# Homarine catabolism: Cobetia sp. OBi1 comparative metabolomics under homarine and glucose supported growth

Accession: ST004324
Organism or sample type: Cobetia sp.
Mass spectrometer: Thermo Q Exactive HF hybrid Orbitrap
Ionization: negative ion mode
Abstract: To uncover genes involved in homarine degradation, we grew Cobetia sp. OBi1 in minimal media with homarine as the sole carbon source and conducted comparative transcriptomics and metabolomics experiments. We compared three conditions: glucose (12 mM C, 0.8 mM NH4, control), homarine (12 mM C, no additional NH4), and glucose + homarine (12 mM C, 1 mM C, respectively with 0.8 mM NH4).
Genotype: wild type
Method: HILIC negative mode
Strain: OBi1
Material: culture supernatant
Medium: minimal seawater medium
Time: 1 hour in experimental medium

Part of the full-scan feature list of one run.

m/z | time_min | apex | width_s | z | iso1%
96.008 | 2.45 | 1.3e5 | 14 | - | -
260.915 | 2.45 | 1.2e5 | 12 | - | -
212.874 | 2.45 | 1.2e5 | 28 | - | -
135.067 | 2.45 | 1.2e5 | 5 | - | -
93.020 | 2.45 | 8.1e4 | 6 | - | -
82.960 | 2.45 | 7.9e4 | 12 | - | -
125.899 | 2.45 | 7.2e4 | 5 | - | -
68.024 | 2.45 | 7.0e4 | 5 | - | -
158.016 | 2.45 | 6.9e4 | 6 | - | -
145.051 | 2.47 | 4.9e5 | 5 | - | -
122.024 | 2.47 | 4.7e5 | 50 | - | -
163.062 | 2.47 | 4.2e5 | 6 | - | -
111.055 | 2.47 | 4.1e5 | 6 | - | -
133.051 | 2.47 | 4.0e5 | 5 | - | -
120.056 | 2.47 | 3.7e5 | 6 | - | -
105.045 | 2.47 | 3.5e5 | 8 | - | -
124.051 | 2.47 | 3.3e5 | 6 | - | -
110.035 | 2.47 | 3.1e5 | 7 | - | -
130.040 | 2.47 | 2.8e5 | 7 | - | -
95.024 | 2.47 | 2.7e5 | 8 | - | -
122.035 | 2.47 | 2.4e5 | 4 | - | -
147.067 | 2.47 | 2.4e5 | 8 | - | -
118.040 | 2.47 | 2.3e5 | 5 | - | -
131.035 | 2.47 | 2.3e5 | 12 | - | -
108.019 | 2.47 | 1.7e5 | 7 | - | -
72.008 | 2.47 | 1.6e5 | 31 | - | -
108.056 | 2.47 | 1.5e5 | 11 | - | -
172.062 | 2.47 | 1.4e5 | 6 | - | -
161.083 | 2.47 | 1.2e5 | 6 | - | -
146.072 | 2.47 | 1.2e5 | 8 | - | -
111.019 | 2.47 | 1.2e5 | 7 | - | -
121.040 | 2.47 | 1.1e5 | 14 | - | -
93.008 | 2.47 | 1.0e5 | 9 | - | -
81.045 | 2.48 | 4.9e5 | 6 | - | -
121.051 | 2.48 | 4.8e5 | 6 | - | -
68.013 | 2.48 | 4.8e5 | 6 | - | -
123.055 | 2.48 | 3.7e5 | 6 | - | -
134.035 | 2.48 | 3.7e5 | 6 | - | -
148.051 | 2.48 | 3.0e5 | 7 | - | -
138.066 | 2.48 | 2.9e5 | 6 | - | -
66.009 | 2.48 | 2.8e5 | 5 | - | -
107.024 | 2.48 | 2.6e5 | 6 | - | -
97.040 | 2.48 | 2.5e5 | 6 | - | -
67.029 | 2.48 | 2.1e5 | 5 | - | -
177.078 | 2.48 | 2.0e5 | 6 | - | -
198.078 | 2.48 | 2.0e5 | 6 | - | -
157.051 | 2.48 | 1.9e5 | 8 | - | -
141.961 | 2.48 | 1.8e5 | 14 | - | -
125.035 | 2.48 | 1.5e5 | 6 | - | -
128.034 | 2.48 | 1.4e5 | 25 | - | -
313.932 | 2.48 | 1.2e5 | 35 | - | -
144.056 | 2.48 | 1.1e5 | 9 | - | -
275.048 | 2.48 | 8.6e4 | 15 | - | -
208.934 | 2.48 | 7.0e4 | 7 | - | -
227.214 | 2.50 | 1.2e5 | 16 | - | -
239.095 | 2.51 | 8.2e4 | 10 | - | -
119.975 | 2.53 | 3.4e5 | 16 | - | -
164.986 | 2.53 | 1.2e5 | 14 | - | -
253.087 | 2.53 | 1.1e5 | 21 | - | -
61.027 | 2.53 | 9.2e4 | 68 | - | -
238.089 | 2.53 | 7.7e4 | 8 | - | -
194.940 | 2.53 | 7.3e4 | 20 | - | -
121.954 | 2.53 | 6.0e4 | 13 | - | -
214.018 | 2.54 | 1.4e5 | 28 | - | -
272.884 | 2.54 | 1.1e5 | 44 | - | -
71.013 | 2.54 | 9.6e4 | 38 | - | -
61.036 | 2.54 | 8.9e4 | 25 | - | -
63.961 | 2.54 | 6.6e4 | 13 | - | -
283.630 | 2.56 | 8.8e4 | 86 | - | -
201.509 | 2.57 | 1.9e5 | 13 | - | -
156.996 | 2.57 | 7.6e4 | 10 | - | -
239.087 | 2.59 | 4.3e5 | 250 | - | -
181.991 | 2.59 | 1.4e5 | 34 | - | -
232.925 | 2.59 | 1.2e5 | 38 | - | -
146.024 | 2.59 | 1.1e5 | 28 | - | -
241.218 | 2.59 | 7.1e4 | 12 | - | -
118.040 | 2.62 | 5.1e5 | 5 | - | -
163.062 | 2.62 | 5.1e5 | 7 | - | -
148.051 | 2.62 | 5.1e5 | 4 | - | -
111.055 | 2.62 | 5.0e5 | 5 | - | -
110.035 | 2.62 | 4.7e5 | 4 | - | -
95.024 | 2.62 | 4.6e5 | 7 | - | -
171.067 | 2.62 | 4.4e5 | 5 | - | -
150.066 | 2.62 | 4.4e5 | 7 | - | -
138.066 | 2.62 | 4.4e5 | 7 | - | -
159.067 | 2.62 | 4.2e5 | 5 | - | -
124.051 | 2.62 | 4.0e5 | 4 | - | -
122.035 | 2.62 | 3.7e5 | 7 | - | -
133.991 | 2.62 | 3.4e5 | 23 | - | -
107.024 | 2.62 | 3.1e5 | 4 | - | -
162.067 | 2.62 | 2.8e5 | 7 | - | -
175.062 | 2.62 | 2.8e5 | 7 | - | -
116.025 | 2.62 | 2.6e5 | 9 | - | -
96.056 | 2.62 | 2.6e5 | 6 | - | -
74.024 | 2.62 | 1.7e5 | 12 | - | -
194.076 | 2.62 | 1.5e5 | 36 | - | -
117.018 | 2.62 | 1.3e5 | 40 | - | -
80.011 | 2.64 | 8.8e4 | 11 | - | -
127.050 | 2.65 | 8.3e4 | 4 | - | -
153.981 | 2.65 | 7.5e4 | 9 | - | -
412.059 | 2.65 | 7.4e4 | 17 | - | -
243.992 | 2.67 | 3.4e5 | 15 | - | -
114.935 | 2.67 | 1.9e5 | 8 | - | -
78.966 | 2.67 | 1.6e5 | 54 | - | -
173.957 | 2.67 | 1.4e5 | 16 | - | -
248.582 | 2.67 | 6.1e4 | 6 | - | -
113.035 | 2.68 | 2.4e5 | 54 | - | -
212.132 | 2.68 | 1.1e5 | 9 | - | -
190.001 | 2.70 | 3.7e5 | 64 | - | -
94.029 | 2.70 | 1.8e5 | 22 | - | -
227.209 | 2.70 | 1.1e5 | 22 | - | -
160.991 | 2.70 | 7.8e4 | 24 | - | -
135.035 | 2.71 | 7.6e4 | 17 | - | -
227.058 | 2.74 | 9.5e4 | 21 | - | -
448.181 | 2.76 | 9.6e4 | 15 | - | -
111.055 | 2.77 | 3.3e5 | 6 | - | -
65.997 | 2.77 | 3.2e5 | 9 | - | -
111.019 | 2.77 | 1.1e5 | 31 | - | -
216.005 | 2.77 | 1.1e5 | 29 | - | -
474.287 | 2.77 | 9.0e4 | 11 | - | -
130.938 | 2.79 | 9.3e4 | 11 | - | -
269.249 | 2.79 | 6.2e4 | 5 | - | -
133.051 | 2.80 | 3.7e5 | 10 | - | -
114.935 | 2.80 | 1.4e5 | 10 | - | -
208.934 | 2.80 | 7.6e4 | 14 | - | -
138.986 | 2.80 | 6.3e4 | 11 | - | -
137.994 | 2.80 | 5.9e4 | 6 | - | -
115.039 | 2.82 | 2.8e5 | 63 | - | -
177.981 | 2.82 | 8.4e4 | 8 | - | -
171.102 | 2.83 | 8.2e4 | 20 | - | -
239.096 | 2.83 | 8.1e4 | 5 | - | -
174.954 | 2.85 | 1.1e5 | 17 | - | -
310.903 | 2.85 | 9.4e4 | 5 | - | -
337.907 | 2.86 | 9.9e4 | 29 | - | -
340.204 | 2.86 | 8.2e4 | 17 | - | -
68.013 | 2.88 | 4.7e5 | 4 | - | -
120.056 | 2.88 | 4.7e5 | 9 | - | -
136.051 | 2.88 | 4.4e5 | 10 | - | -
105.045 | 2.88 | 4.3e5 | 10 | - | -
111.055 | 2.88 | 4.2e5 | 4 | - | -
148.051 | 2.88 | 4.1e5 | 10 | - | -
163.062 | 2.88 | 3.8e5 | 5 | - | -
110.035 | 2.88 | 3.6e5 | 5 | - | -
124.051 | 2.88 | 3.5e5 | 6 | - | -
171.067 | 2.88 | 2.9e5 | 9 | - | -
134.072 | 2.88 | 2.0e5 | 11 | - | -
108.056 | 2.88 | 1.8e5 | 8 | - | -
96.008 | 2.88 | 1.5e5 | 7 | - | -
200.094 | 2.88 | 8.3e4 | 10 | - | -
194.940 | 2.88 | 7.2e4 | 12 | - | -
128.941 | 2.90 | 2.8e5 | 20 | - | -
275.048 | 2.90 | 8.6e4 | 6 | - | -
265.158 | 2.90 | 7.9e4 | 21 | - | -
143.071 | 2.90 | 7.2e4 | 6 | - | -
201.023 | 2.91 | 4.3e5 | 26 | - | -
248.582 | 2.91 | 8.6e4 | 6 | - | -
80.011 | 2.91 | 8.4e4 | 9 | - | -
215.083 | 2.91 | 6.7e4 | 14 | - | -
200.997 | 2.93 | 9.7e4 | 29 | - | -
72.992 | 2.93 | 7.3e4 | 22 | - | -
77.968 | 2.94 | 1.9e5 | 131 | - | -
116.933 | 2.94 | 7.9e4 | 15 | - | -
225.982 | 2.96 | 1.6e5 | 17 | - | -
253.087 | 2.96 | 9.3e4 | 10 | - | -
103.039 | 2.97 | 1.2e5 | 38 | - | -
163.062 | 2.99 | 5.4e5 | 4 | - | -
157.051 | 2.99 | 5.2e5 | 4 | - | -
65.013 | 2.99 | 5.1e5 | 4 | - | -
136.051 | 2.99 | 4.8e5 | 4 | - | -
148.051 | 2.99 | 4.7e5 | 4 | - | -
123.055 | 2.99 | 4.5e5 | 5 | - | -
171.067 | 2.99 | 4.2e5 | 4 | - | -
159.067 | 2.99 | 4.2e5 | 5 | - | -
131.035 | 2.99 | 4.0e5 | 6 | - | -
134.035 | 2.99 | 4.0e5 | 5 | - | -
111.055 | 2.99 | 3.9e5 | 5 | - | -
186.078 | 2.99 | 3.9e5 | 6 | - | -
150.066 | 2.99 | 3.9e5 | 4 | - | -
118.040 | 2.99 | 3.9e5 | 4 | - | -
147.067 | 2.99 | 3.7e5 | 5 | - | -
110.035 | 2.99 | 3.1e5 | 5 | - | -
173.083 | 2.99 | 2.3e5 | 5 | - | -
187.062 | 2.99 | 2.2e5 | 13 | - | -
114.935 | 2.99 | 1.3e5 | 12 | - | -
336.899 | 3.00 | 1.0e5 | 8 | - | -
155.071 | 3.00 | 9.4e4 | 11 | - | -
214.018 | 3.00 | 9.3e4 | 8 | - | -
466.097 | 3.02 | 2.3e5 | 15 | - | -
209.987 | 3.02 | 2.0e5 | 10 | - | -
299.092 | 3.02 | 7.8e4 | 26 | - | -
226.989 | 3.03 | 3.7e5 | 13 | - | -
173.986 | 3.03 | 3.7e5 | 9 | - | -
515.056 | 3.03 | 2.6e5 | 10 | - | -
101.060 | 3.03 | 2.4e5 | 66 | - | -
230.013 | 3.03 | 1.3e5 | 19 | - | -
281.249 | 3.03 | 1.1e5 | 54 | - | -
474.287 | 3.03 | 8.9e4 | 13 | - | -
239.095 | 3.03 | 8.1e4 | 5 | - | -
488.079 | 3.03 | 7.9e4 | 10 | - | -
93.017 | 3.03 | 7.5e4 | 6 | - | -
